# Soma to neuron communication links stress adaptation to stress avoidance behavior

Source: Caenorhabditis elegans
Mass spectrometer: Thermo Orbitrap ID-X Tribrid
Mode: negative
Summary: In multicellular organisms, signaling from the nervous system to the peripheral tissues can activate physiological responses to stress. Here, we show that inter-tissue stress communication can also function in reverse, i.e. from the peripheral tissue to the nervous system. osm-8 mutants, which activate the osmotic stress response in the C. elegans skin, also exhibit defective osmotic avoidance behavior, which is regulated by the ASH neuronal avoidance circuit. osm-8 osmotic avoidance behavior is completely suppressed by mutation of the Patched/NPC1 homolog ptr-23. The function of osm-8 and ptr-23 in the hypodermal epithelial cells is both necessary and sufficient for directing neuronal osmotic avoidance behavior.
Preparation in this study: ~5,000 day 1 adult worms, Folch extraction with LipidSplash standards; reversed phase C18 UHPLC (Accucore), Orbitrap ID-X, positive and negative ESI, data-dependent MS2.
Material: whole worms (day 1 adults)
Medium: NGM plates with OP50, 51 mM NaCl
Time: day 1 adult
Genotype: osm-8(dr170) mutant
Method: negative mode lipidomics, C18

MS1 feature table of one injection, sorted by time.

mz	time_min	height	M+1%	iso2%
443.301	7.04	4.7e4	-	-
645.295	7.04	4.5e4	-	-
760.513	7.06	9.8e4	55	-
583.189	7.06	8.5e4	47	-
796.512	7.06	7.4e4	-	-
1024.549	7.06	7.3e4	-	-
729.471	7.06	4.7e4	-	-
844.569	7.06	4.7e4	-	-
846.528	7.06	4.3e4	-	-
577.323	7.06	3.9e4	-	-
476.258	7.06	3.7e4	-	-
836.499	7.06	3.7e4	-	-
289.992	7.09	4.1e4	-	-
756.518	7.17	1.2e5	41	-
778.502	7.17	7.9e4	-	-
767.486	7.19	7.2e4	67	-
299.006	7.19	5.3e4	-	-
930.547	7.19	4.8e4	-	-
731.465	7.22	1.3e5	-	-
503.213	7.22	7.2e4	-	-
436.227	7.22	4.1e4	-	-
573.328	7.22	3.9e4	-	-
423.384	7.24	1.1e5	-	-
507.366	7.24	8.4e4	-	-
357.264	7.24	3.7e4	-	-
383.353	7.27	1.4e5	33	-
397.332	7.27	1.1e5	-	-
760.549	7.27	6.6e4	-	-
858.585	7.27	5.4e4	-	-
345.119	7.27	4.7e4	-	-
451.254	7.27	4.3e4	-	-
405.249	7.27	4.2e4	-	-
478.274	7.27	4.0e4	-	-
393.176	7.27	4.0e4	-	-
288.117	7.27	3.8e4	-	-
392.200	7.27	3.8e4	-	-
297.097	7.27	3.7e4	-	-
499.327	7.27	3.7e4	-	-
619.333	7.27	3.7e4	-	-
368.317	7.29	1.2e5	-	-
889.535	7.29	8.8e4	66	-
862.515	7.29	5.1e4	-	-
411.202	7.29	4.9e4	-	-
371.134	7.29	4.8e4	-	-
523.276	7.29	4.7e4	-	-
559.348	7.29	4.4e4	-	-
537.255	7.29	4.3e4	-	-
416.022	7.29	4.2e4	-	-
1050.566	7.32	8.4e4	62	-
507.244	7.32	6.4e4	-	-
253.181	7.32	4.5e4	-	-
561.255	7.32	4.2e4	-	-
270.215	7.32	4.1e4	-	-
485.312	7.32	4.1e4	-	-
535.239	7.32	4.1e4	-	-
257.212	7.32	3.9e4	-	-
888.596	7.34	5.2e4	-	-
373.259	7.34	3.7e4	-	-
367.176	7.37	4.1e4	-	-
603.302	7.37	3.9e4	-	-
457.426	7.39	7.0e4	-	-
436.182	7.39	3.8e4	-	-
492.253	7.39	3.7e4	-	-
963.520	7.42	1.4e5	61	-
786.528	7.42	1.4e5	-	-
258.143	7.42	4.2e4	-	-
892.531	7.45	8.0e4	-	-
452.177	7.45	3.9e4	-	-
758.533	7.47	1.6e5	48	-
481.229	7.47	5.1e4	-	-
494.224	7.47	4.1e4	-	-
455.374	7.52	4.5e4	-	-
317.977	7.52	4.4e4	-	-
537.255	7.52	3.7e4	-	-
798.528	7.55	2.1e5	43	-
323.295	7.55	1.9e5	-	-
918.547	7.55	1.4e5	-	-
720.460	7.55	8.9e4	-	-
743.486	7.55	6.4e4	-	-
839.518	7.55	4.9e4	-	-
283.256	7.55	3.8e4	-	-
757.480	7.60	1.0e5	-	-
607.297	7.60	4.1e4	-	-
499.291	7.62	4.6e4	-	-
549.255	7.62	4.2e4	-	-
267.160	7.62	3.9e4	-	-
874.559	7.65	1.8e5	75	-
919.550	7.65	7.4e4	-	-
910.580	7.65	6.1e4	-	-
575.270	7.65	4.2e4	-	-
357.264	7.65	4.0e4	-	-
399.311	7.65	3.9e4	-	-
483.369	7.65	3.8e4	-	-
309.134	7.65	3.7e4	-	-
786.528	7.67	1.2e5	-	-
889.534	7.67	7.3e4	69	-
545.333	7.67	5.1e4	-	-
455.301	7.67	4.6e4	-	-
455.192	7.67	3.8e4	-	-
379.233	7.67	3.7e4	-	-
1050.565	7.70	7.1e4	60	-
505.338	7.70	5.9e4	-	-
577.323	7.70	4.6e4	-	-
477.307	7.70	4.2e4	-	-
270.215	7.70	3.7e4	-	-
764.486	7.72	4.7e4	-	-
587.307	7.72	4.0e4	-	-
767.486	7.75	1.7e5	45	-
758.533	7.75	1.3e5	53	-
755.486	7.75	1.2e5	-	-
415.160	7.75	4.6e4	-	-
693.471	7.78	6.8e4	-	-
499.327	7.78	3.7e4	-	-
711.447	7.80	2.5e5	39	-
790.502	7.80	1.2e5	42	-
875.504	7.83	1.0e5	66	-
435.187	7.83	5.1e4	-	-
454.193	7.83	4.3e4	-	-
494.224	7.83	4.3e4	-	-
455.374	7.88	7.9e4	-	-
274.101	7.90	5.5e4	-	-
448.227	7.90	4.0e4	-	-
869.517	7.93	1.6e5	-	-
850.559	7.93	1.6e5	44	-
719.465	7.93	1.2e5	-	-
786.528	7.93	1.2e5	56	-
575.307	7.93	7.4e4	-	-
1027.568	7.93	5.2e4	-	-
340.293	7.93	4.7e4	-	-
404.200	7.93	4.5e4	-	-
744.518	7.93	4.0e4	-	-
737.463	7.95	1.9e5	44	-
708.460	7.95	1.6e5	-	-
559.276	7.95	5.3e4	-	-
281.103	7.95	5.3e4	-	-
605.318	7.95	4.8e4	-	-
257.212	7.95	4.6e4	-	-
565.286	7.95	4.5e4	-	-
297.097	7.95	4.1e4	-	-
446.247	7.95	4.0e4	-	-
619.296	7.95	3.9e4	-	-
270.252	7.95	3.8e4	-	-
865.534	7.98	8.7e4	57	-
848.543	7.98	7.2e4	-	-
499.254	7.98	5.4e4	-	-
383.316	7.98	4.2e4	-	-
415.306	7.98	3.9e4	-	-
401.290	7.98	3.8e4	-	-
1026.564	8.00	7.4e4	-	-
258.106	8.00	6.1e4	-	-
483.332	8.00	4.8e4	-	-
631.333	8.00	4.1e4	-	-
557.296	8.00	4.1e4	-	-
545.333	8.00	4.0e4	-	-
607.333	8.00	3.9e4	-	-
260.122	8.03	1.2e5	-	-
838.515	8.03	5.6e4	-	-
547.239	8.03	5.5e4	-	-
292.192	8.03	4.9e4	-	-
561.328	8.03	4.7e4	-	-
875.562	8.03	4.6e4	-	-
461.312	8.03	4.3e4	-	-
281.176	8.03	4.1e4	-	-
284.122	8.03	4.0e4	-	-
507.478	8.05	9.4e4	45	-
559.348	8.05	5.7e4	-	-
420.232	8.05	5.1e4	-	-
309.134	8.05	4.4e4	-	-
573.328	8.05	4.4e4	-	-
523.276	8.05	4.2e4	-	-
467.374	8.05	4.2e4	-	-
453.358	8.05	4.0e4	-	-
794.497	8.08	2.3e5	-	-
545.260	8.08	6.4e4	-	-
476.258	8.08	4.5e4	-	-
483.369	8.08	4.2e4	-	-
551.307	8.08	4.0e4	-	-
406.180	8.08	4.0e4	-	-
485.202	8.08	3.9e4	-	-
647.327	8.08	3.8e4	-	-
344.179	8.08	3.8e4	-	-
906.546	8.11	2.2e5	50	-
827.518	8.11	6.1e4	-	-
874.559	8.11	5.8e4	-	-
589.323	8.11	5.7e4	-	-
499.291	8.11	5.7e4	-	-
427.270	8.11	5.5e4	-	-
513.270	8.11	4.9e4	-	-
439.379	8.13	2.2e5	38	-
455.265	8.13	5.2e4	-	-
416.237	8.13	4.1e4	-	-
327.108	8.13	3.8e4	-	-
784.491	8.16	1.5e5	-	-
734.475	8.16	1.3e5	-	-
855.480	8.16	1.2e5	59	-
819.517	8.16	5.3e4	-	-
393.176	8.16	5.0e4	-	-
479.213	8.16	3.9e4	-	-
302.169	8.16	3.7e4	-	-
393.298	8.18	1.6e5	-	-
397.368	8.18	5.5e4	-	-
894.546	8.18	5.5e4	-	-
763.560	8.18	5.0e4	-	-
777.470	8.26	1.8e5	42	-
731.486	8.26	1.4e5	49	-
439.415	8.26	7.6e4	-	-
494.223	8.26	4.6e4	-	-
408.151	8.26	3.8e4	-	-
766.502	8.28	3.8e4	-	-
769.501	8.31	1.9e5	51	-
305.023	8.31	6.1e4	-	-
474.242	8.31	3.8e4	-	-
778.502	8.33	6.2e4	-	-
882.546	8.33	4.6e4	-	-
759.598	8.33	4.1e4	-	-
610.349	8.33	4.0e4	-	-
299.006	8.36	5.7e4	-	-
921.566	8.36	5.1e4	-	-
607.297	8.36	3.7e4	-	-
781.501	8.38	2.4e5	53	-
577.233	8.44	1.0e5	-	-
876.574	8.44	5.2e4	-	-
353.306	8.44	4.6e4	-	-
970.578	8.46	2.5e5	59	26
684.460	8.46	7.8e4	-	-
891.550	8.46	7.3e4	-	-
1052.581	8.46	6.8e4	-	-
637.254	8.46	6.3e4	-	-
874.559	8.46	4.4e4	-	-
457.317	8.46	4.1e4	-	-
415.306	8.46	3.8e4	-	-
313.078	8.49	2.2e5	-	-
762.528	8.49	1.9e5	44	-
297.047	8.49	6.9e4	-	-
864.530	8.49	5.4e4	-	-
589.359	8.49	4.4e4	-	-
273.978	8.49	4.2e4	-	-
467.374	8.49	3.9e4	-	-
587.343	8.49	3.8e4	-	-
402.221	8.49	3.8e4	-	-
253.181	8.51	4.2e4	-	-
499.327	8.51	4.0e4	-	-
344.179	8.51	3.8e4	-	-
840.565	8.54	1.7e5	-	-
758.533	8.54	1.1e5	53	-
549.255	8.54	5.8e4	-	-
589.286	8.54	5.0e4	-	-
337.311	8.54	3.8e4	-	-
316.185	8.54	3.7e4	-	-
795.517	8.56	1.6e5	55	-
883.531	8.56	1.6e5	73	-
547.239	8.56	4.8e4	-	-
593.281	8.56	3.7e4	-	-
396.218	8.59	7.7e4	-	-
882.547	8.59	5.7e4	-	-
357.264	8.59	4.0e4	-	-
416.200	8.59	4.0e4	-	-
648.445	8.61	2.1e5	32	-
672.460	8.61	1.3e5	41	-
662.430	8.61	7.0e4	-	-
716.486	8.64	3.9e4	-	-
812.543	8.66	2.0e5	-	-
631.436	8.66	1.4e5	-	-
839.440	8.66	1.4e5	66	-
719.486	8.66	1.2e5	-	-
757.501	8.69	2.2e5	49	-
781.501	8.69	9.6e4	-	-
305.023	8.69	4.8e4	-	-
710.475	8.74	1.8e5	49	-
920.562	8.74	1.0e5	-	-
579.302	8.74	4.0e4	-	-
859.533	8.79	1.7e5	51	-
707.486	8.79	1.0e5	-	-
946.578	8.79	9.4e4	72	-
720.490	8.79	5.7e4	-	-
577.232	8.82	2.1e5	36	-
637.254	8.82	1.6e5	47	-
559.312	8.82	5.8e4	-	-
545.333	8.82	4.7e4	-	-
276.153	8.82	4.0e4	-	-
267.160	8.82	3.9e4	-	-
537.255	8.82	3.7e4	-	-
745.502	8.84	1.9e5	-	-
479.374	8.84	1.1e5	-	-
367.358	8.84	7.6e4	-	-
383.243	8.84	7.5e4	-	-
836.543	8.84	7.2e4	-	-
397.223	8.84	6.6e4	-	-
543.281	8.84	5.2e4	-	-
425.290	8.84	5.1e4	-	-
577.323	8.84	5.0e4	-	-
397.295	8.84	5.0e4	-	-
483.332	8.84	4.9e4	-	-
254.220	8.84	4.6e4	-	-
1015.568	8.84	4.5e4	-	-
477.306	8.84	4.3e4	-	-
283.256	8.84	4.2e4	-	-
607.297	8.84	4.0e4	-	-
478.237	8.84	4.0e4	-	-
499.327	8.84	3.9e4	-	-
381.300	8.84	3.8e4	-	-
853.534	8.87	9.1e4	60	-
485.275	8.87	5.5e4	-	-
270.215	8.87	5.3e4	-	-
551.307	8.87	5.0e4	-	-
497.384	8.87	4.6e4	-	-
331.212	8.87	4.6e4	-	-
503.213	8.87	4.5e4	-	-
485.312	8.87	4.5e4	-	-
479.213	8.87	4.3e4	-	-
557.296	8.87	4.2e4	-	-
353.306	8.87	4.1e4	-	-
367.176	8.87	4.0e4	-	-
389.254	8.87	4.0e4	-	-
633.349	8.87	3.8e4	-	-
339.217	8.87	3.8e4	-	-
433.280	8.87	3.8e4	-	-
295.155	8.87	3.7e4	-	-
473.384	8.89	1.6e5	-	-
375.238	8.89	7.8e4	-	-
469.389	8.89	7.7e4	-	-
716.523	8.89	6.9e4	-	-
822.528	8.89	6.8e4	-	-
499.291	8.89	6.3e4	-	-
573.328	8.89	5.3e4	-	-
761.495	8.89	5.3e4	-	-
559.348	8.89	5.1e4	-	-
605.317	8.89	4.9e4	-	-
563.307	8.89	4.8e4	-	-
457.317	8.89	4.8e4	-	-
467.374	8.89	4.6e4	-	-
587.307	8.89	4.0e4	-	-
469.317	8.89	3.9e4	-	-
439.342	8.89	3.9e4	-	-
401.291	8.89	3.8e4	-	-
760.549	8.92	1.7e5	44	-
1014.565	8.92	6.6e4	-	-
435.187	8.92	4.5e4	-	-
253.181	8.92	4.2e4	-	-
448.227	8.92	4.1e4	-	-
314.132	8.92	4.1e4	-	-
451.254	8.92	4.0e4	-	-
288.292	8.94	3.9e4	-	-
876.574	8.97	2.1e5	55	18
722.475	8.97	1.3e5	-	-
750.528	8.97	7.3e4	-	-
870.546	8.99	5.2e4	-	-
795.517	9.02	1.4e5	-	-
305.023	9.02	5.0e4	-	-
299.006	9.02	4.4e4	-	-
469.229	9.02	3.9e4	-	-
332.179	9.02	3.7e4	-	-
746.497	9.04	1.1e5	56	-
784.512	9.04	8.2e4	-	-
660.460	9.07	1.9e5	39	-
358.158	9.07	4.3e4	-	-
302.132	9.07	4.2e4	-	-
908.562	9.10	1.1e5	49	-
920.562	9.10	7.5e4	-	-
721.481	9.10	7.4e4	-	-
748.491	9.12	2.3e5	40	-
698.476	9.15	2.1e5	47	-
707.486	9.15	6.5e4	-	-
603.302	9.15	4.6e4	-	-
323.150	9.15	4.3e4	-	-
455.374	9.15	3.7e4	-	-
416.200	9.15	3.7e4	-	-
408.348	9.17	1.1e5	-	-
479.249	9.17	5.4e4	-	-
401.145	9.17	4.4e4	-	-
551.307	9.17	3.9e4	-	-
896.562	9.20	1.1e5	78	-
415.306	9.20	4.3e4	-	-
460.263	9.20	4.3e4	-	-
627.520	9.22	1.1e5	-	-
783.517	9.22	6.0e4	-	-
589.286	9.22	4.9e4	-	-
411.275	9.22	4.3e4	-	-
427.342	9.22	3.8e4	-	-
593.317	9.22	3.7e4	-	-
454.192	9.22	3.7e4	-	-
494.224	9.22	3.7e4	-	-
710.476	9.25	1.9e5	40	-
768.517	9.25	1.0e5	-	-
393.176	9.25	4.6e4	-	-
459.187	9.25	4.0e4	-	-
305.248	9.25	3.9e4	-	-
505.228	9.30	7.1e4	-	-
637.254	9.30	5.2e4	-	-
736.491	9.32	2.5e5	41	-
733.502	9.32	1.2e5	43	84
687.480	9.32	8.4e4	-	-
645.497	9.32	6.7e4	-	-
742.537	9.32	6.5e4	-	-
416.237	9.32	5.0e4	-	-
561.255	9.32	4.2e4	-	-
972.593	9.35	6.5e4	-	-
425.363	9.35	5.2e4	-	-
565.286	9.35	5.0e4	-	-
392.200	9.35	4.3e4	-	-
